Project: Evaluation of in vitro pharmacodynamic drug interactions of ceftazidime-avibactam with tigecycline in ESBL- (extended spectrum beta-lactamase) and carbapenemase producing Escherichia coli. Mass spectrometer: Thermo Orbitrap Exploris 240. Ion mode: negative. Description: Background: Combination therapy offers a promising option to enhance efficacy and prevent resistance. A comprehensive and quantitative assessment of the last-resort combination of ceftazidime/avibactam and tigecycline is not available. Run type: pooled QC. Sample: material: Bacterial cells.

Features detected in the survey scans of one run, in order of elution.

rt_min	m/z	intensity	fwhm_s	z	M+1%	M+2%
0.74	167.1442	8.1e5	3	-	-	-
0.74	281.1506	8.0e5	6	-	-	-
0.74	254.1398	7.6e5	6	-	-	-
0.74	425.2580	7.2e5	5	-	-	-
0.74	377.2370	6.2e5	6	-	-	-
0.74	406.2350	5.6e5	6	-	-	-
0.74	408.2062	4.4e5	7	-	-	-
0.74	183.0107	4.3e5	3	-	-	-
0.74	417.2114	4.2e5	8	-	-	-
0.74	154.0636	3.3e5	3	-	-	-
0.74	368.2351	3.0e5	5	-	-	-
0.74	136.8917	2.9e5	4	-	-	-
0.74	219.1026	2.3e5	3	-	-	-
0.74	410.3280	2.2e5	5	-	-	-
0.74	357.2648	2.0e5	6	-	-	-
0.75	353.2007	1.8e6	6	1	27	13
0.75	240.0592	1.7e6	6	-	-	-
0.75	410.2217	1.5e6	3	1	26	31
0.75	337.3112	1.5e6	7	1	25	-
0.75	640.3996	1.0e6	3	1	40	-
0.75	567.5354	8.0e5	4	1	50	-
0.75	297.0470	7.5e5	9	-	-	-
0.75	686.4196	7.1e5	5	1	45	-
0.75	666.4511	6.4e5	4	1	42	-
0.75	656.4997	5.2e5	6	-	-	-
0.75	322.1661	4.4e5	4	-	-	-
0.75	417.2507	4.2e5	6	-	-	-
0.75	333.2079	4.1e5	7	-	-	-
0.75	365.2370	3.9e5	6	-	-	-
0.75	387.2757	3.7e5	8	-	-	-
0.75	595.5667	3.6e5	4	-	-	-
0.75	373.2598	3.3e5	3	-	-	-
0.75	382.3418	3.3e5	3	-	-	-
0.75	246.1499	3.1e5	5	-	-	-
0.75	194.0822	2.8e5	3	-	-	-
0.75	401.2910	1.7e5	8	-	-	-
0.76	351.2211	1.7e6	5	1	18	-
0.76	419.2300	1.3e6	7	-	-	-
0.76	301.2172	1.2e6	4	-	-	-
0.76	537.4886	1.0e6	5	1	33	-
0.76	249.1496	1.0e6	5	-	-	-
0.76	224.0279	9.8e5	5	-	-	-
0.76	314.0775	7.3e5	7	-	-	-
0.76	565.5196	6.4e5	6	-	-	-
0.76	199.1340	6.1e5	5	-	-	-
0.76	191.1077	5.8e5	5	-	-	-
0.76	120.9012	5.3e5	13	-	-	-
0.76	70.8167	5.1e5	4	-	-	-
0.76	412.3436	5.0e5	8	-	-	-
0.76	461.2940	4.9e5	7	-	-	-
0.76	285.1706	4.3e5	4	-	-	-
0.76	275.2227	3.9e5	7	-	-	-
0.76	338.2090	3.9e5	5	-	-	-
0.76	249.1690	3.5e5	6	-	-	-
0.76	315.2541	3.4e5	12	-	-	-
0.76	333.2284	2.9e5	9	-	-	-
0.76	375.2759	2.8e5	5	-	-	-
0.76	81.2968	2.4e5	4	-	-	-
0.77	539.5044	1.4e6	4	1	38	-
0.77	397.2269	1.1e6	5	-	-	-
0.77	353.3064	8.4e5	6	-	-	-
0.77	134.8947	7.9e5	5	-	-	-
0.77	349.2054	5.8e5	3	-	-	-
0.77	392.2462	4.2e5	6	-	-	-
0.77	301.2020	3.5e5	4	-	-	-
0.77	79.9560	3.5e5	7	-	-	-
0.77	301.2382	3.0e5	8	-	-	-
0.77	403.2705	2.8e5	6	-	-	-
0.77	70.3127	2.6e5	4	-	-	-
0.77	367.2133	2.3e5	6	-	-	-
0.77	361.2235	2.3e5	8	-	-	-
0.78	630.4844	1.8e6	5	1	43	-
0.78	511.4730	1.6e6	5	1	38	-
0.78	63.8088	7.7e5	5	-	-	-
0.78	301.1658	7.0e5	9	-	-	-
0.78	509.4574	6.7e5	4	-	-	-
0.78	251.2017	6.2e5	4	-	-	-
0.78	341.3060	5.3e5	6	-	-	-
0.78	628.4686	4.7e5	4	-	-	-
0.78	63.8082	3.6e5	4	-	-	-
0.78	303.2329	3.1e5	6	-	-	-
0.78	345.2284	2.6e5	8	-	-	-
0.78	623.5975	2.5e5	5	-	-	-
0.79	118.9042	1.8e6	11	-	-	-
0.79	323.1685	1.2e6	4	-	-	-
0.79	652.4353	7.1e5	3	-	-	-
0.79	337.1843	7.0e5	5	-	-	-
0.79	403.2493	6.7e5	6	-	-	-
0.79	787.5482	5.9e5	6	-	-	-
0.79	355.3219	5.0e5	5	-	-	-
0.79	347.2077	4.1e5	5	-	-	-
0.79	339.1635	3.7e5	4	-	-	-
0.79	389.2549	3.6e5	7	-	-	-
0.79	314.1611	2.9e5	7	-	-	-
0.79	299.0263	2.6e5	11	-	-	-
0.79	415.2341	2.4e5	6	-	-	-
0.79	63.3048	2.3e5	3	-	-	-
0.80	759.5166	2.0e6	6	1	34	-
0.80	116.9071	1.6e6	11	-	-	-
0.80	283.2277	9.9e5	4	-	-	-
0.80	233.0818	6.5e5	4	-	-	-
0.80	307.2112	6.2e5	6	-	-	-
0.80	299.2017	4.7e5	4	-	-	-
0.80	353.1792	3.7e5	3	-	-	-
0.80	183.0109	3.2e5	4	-	-	-
0.80	331.2124	2.9e5	6	-	-	-
0.80	327.2903	2.8e5	4	-	-	-
0.80	179.1078	2.6e5	9	-	-	-
0.80	419.2651	2.6e5	6	-	-	-
0.80	307.1573	2.5e5	6	-	-	-
0.80	321.2273	2.2e5	6	-	-	-
0.80	325.1478	2.2e5	4	-	-	-
0.80	83.1698	1.8e5	5	-	-	-
0.81	211.1703	1.2e6	4	-	-	-
0.81	665.4390	1.1e6	4	1	31	-
0.81	295.2277	1.0e6	4	-	-	-
0.81	731.4857	9.0e5	5	1	63	-
0.81	225.0620	7.6e5	4	-	-	-
0.81	309.1529	6.7e5	4	-	-	-
0.81	707.4861	6.5e5	6	1	40	-
0.81	283.1102	4.9e5	4	-	-	-
0.81	283.1550	4.5e5	6	-	-	-
0.81	166.0405	4.4e5	13	-	-	-
0.81	249.1859	4.0e5	5	-	-	-
0.81	217.1809	3.5e5	4	-	-	-
0.81	255.1601	3.4e5	8	-	-	-
0.81	357.1920	3.1e5	4	-	-	-
0.81	293.2122	2.1e5	6	-	-	-
0.82	299.2590	2.1e6	4	1	20	-
0.82	195.1390	1.4e6	4	1	16	-
0.82	705.4701	9.2e5	5	1	49	-
0.82	79.9438	8.9e5	4	-	-	-
0.82	295.1372	7.0e5	3	-	-	-
0.82	169.0870	6.9e5	7	-	-	-
0.82	763.5120	6.1e5	4	1	47	-
0.82	247.1704	5.3e5	9	-	-	-
0.82	789.5274	5.3e5	5	-	-	-
0.82	149.0608	4.7e5	4	-	-	-
0.82	355.1952	4.6e5	4	-	-	-
0.82	761.4971	4.5e5	4	1	58	-
0.82	771.5169	4.3e5	7	-	-	-
0.82	286.2022	3.4e5	3	-	-	-
0.82	743.4857	3.2e5	4	-	-	-
0.82	421.2811	3.2e5	4	-	-	-
0.82	282.0983	3.1e5	2	-	-	-
0.82	80.0552	2.9e5	3	-	-	-
0.82	273.1345	2.6e5	4	-	-	-
0.82	359.2079	2.4e5	3	-	-	-
0.82	82.8344	2.4e5	6	-	-	-
0.82	267.1602	2.1e5	5	-	-	-
0.83	255.1966	2.0e6	4	1	21	-
0.83	257.1394	6.6e5	4	-	-	-
0.83	735.4814	5.9e5	3	-	-	-
0.83	291.1637	5.1e5	5	-	-	-
0.83	247.1914	4.7e5	3	-	-	-
0.83	283.1914	4.4e5	3	-	-	-
0.83	341.1794	4.2e5	2	-	-	-
0.83	285.2434	4.1e5	5	-	-	-
0.83	167.0377	3.8e5	4	-	-	-
0.83	305.1793	3.8e5	4	-	-	-
0.83	313.2384	3.6e5	4	-	-	-
0.83	321.1918	3.3e5	3	-	-	-
0.83	363.2392	3.1e5	3	-	-	-
0.83	305.1968	3.0e5	5	-	-	-
0.83	329.2335	2.5e5	4	-	-	-
0.83	347.1711	2.5e5	3	-	-	-
0.83	313.2021	2.3e5	4	-	-	-
0.83	245.1759	2.0e5	4	-	-	-
0.83	637.5345	2.0e5	3	-	-	-
0.83	352.2132	1.6e5	2	-	-	-
0.84	155.0714	2.0e6	4	1	10	-
0.84	271.2278	1.9e6	3	1	20	-
0.84	113.0608	1.4e6	4	-	-	-
0.84	183.1390	9.0e5	4	-	-	-
0.84	241.1809	8.7e5	3	-	-	-
0.84	305.1605	8.0e5	4	-	-	-
0.84	229.1809	6.0e5	2	-	-	-
0.84	99.0452	5.9e5	6	-	-	-
0.84	277.1445	5.7e5	2	-	-	-
0.84	321.1554	5.6e5	4	-	-	-
0.84	257.2122	5.5e5	3	-	-	-
0.84	362.2915	4.8e5	4	-	-	-
0.84	251.1288	4.8e5	4	-	-	-
0.84	97.0659	4.4e5	3	-	-	-
0.84	289.1657	4.4e5	4	-	-	-
0.84	307.1951	4.2e5	2	-	-	-
0.84	267.1963	4.1e5	5	-	-	-
0.84	333.1554	3.8e5	3	-	-	-
0.84	317.1606	3.6e5	7	-	-	-
0.84	375.2029	3.3e5	8	-	-	-
0.84	327.1635	3.3e5	3	-	-	-
0.84	95.0502	3.0e5	3	-	-	-
0.84	111.0452	2.6e5	3	-	-	-
0.84	285.1342	2.5e5	4	-	-	-
0.84	211.0975	1.8e5	4	-	-	-
0.84	183.0219	1.6e5	4	-	-	-
0.86	61.0181	2.3e6	7	-	-	-
0.86	363.2027	7.4e5	4	-	-	-
0.86	241.1081	6.8e5	3	-	-	-
0.86	169.1234	6.7e5	3	-	-	-
